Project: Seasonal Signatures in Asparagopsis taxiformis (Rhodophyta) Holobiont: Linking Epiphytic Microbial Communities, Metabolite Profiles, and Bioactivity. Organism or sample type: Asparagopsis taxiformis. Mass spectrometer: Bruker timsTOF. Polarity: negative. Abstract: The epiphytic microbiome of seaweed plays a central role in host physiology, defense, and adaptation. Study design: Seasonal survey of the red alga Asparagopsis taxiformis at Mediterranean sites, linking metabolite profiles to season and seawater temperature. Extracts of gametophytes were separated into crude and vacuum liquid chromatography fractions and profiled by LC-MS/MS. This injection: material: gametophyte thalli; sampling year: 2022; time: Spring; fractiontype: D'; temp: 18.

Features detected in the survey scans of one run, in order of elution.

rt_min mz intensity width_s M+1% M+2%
14.49 213.186 2.0e3 8 - -
14.49 864.576 2.0e3 33 - -
14.49 617.483 1.9e3 25 - -
14.49 144.965 1.9e3 11 - -
14.49 701.328 1.5e3 17 - -
14.49 587.340 1.5e3 19 - -
14.49 391.311 1.4e3 12 - -
14.50 198.897 2.2e3 39 - -
14.50 130.944 2.1e3 40 - -
14.50 449.295 1.8e3 29 - -
14.50 605.443 1.5e3 17 - -
14.52 409.265 3.3e3 34 - -
14.52 691.287 2.9e3 28 - -
14.52 312.292 2.6e3 37 - -
14.52 704.300 1.4e3 13 - -
14.52 469.239 1.4e3 26 - -
14.54 136.892 6.9e3 48 - -
14.54 474.388 4.9e3 32 - -
14.54 680.550 2.6e3 26 - -
14.54 284.260 2.5e3 28 - -
14.54 465.224 2.4e3 37 - -
14.54 221.067 2.0e3 47 - -
14.54 446.242 1.9e3 26 - -
14.54 176.885 1.5e3 21 - -
14.55 135.895 2.6e3 45 - -
14.55 534.355 1.3e3 23 - -
14.59 679.549 5.7e3 28 - -
14.59 511.360 3.6e3 25 - -
14.59 686.309 2.1e3 24 - -
14.59 676.271 1.4e3 20 - -
14.61 236.917 2.1e3 22 - -
14.62 700.325 4.1e3 31 - -
14.62 239.202 2.9e3 7 - -
14.64 172.958 2.9e3 43 - -
14.64 156.955 1.6e3 18 - -
14.66 158.939 1.6e3 55 - -
14.66 200.892 1.5e3 13 - -
14.66 555.225 1.3e3 11 - -
14.68 593.199 2.9e3 15 - -
14.68 240.080 1.7e3 35 - -
14.68 615.246 1.5e3 13 - -
14.70 276.875 3.5e3 26 - -
14.70 299.045 1.3e3 16 - -
14.72 591.201 4.0e3 17 - -
14.72 589.204 1.7e3 13 - -
14.73 261.060 1.7e3 22 - -
14.75 196.869 2.1e3 60 - -
14.75 144.965 1.5e3 8 - -
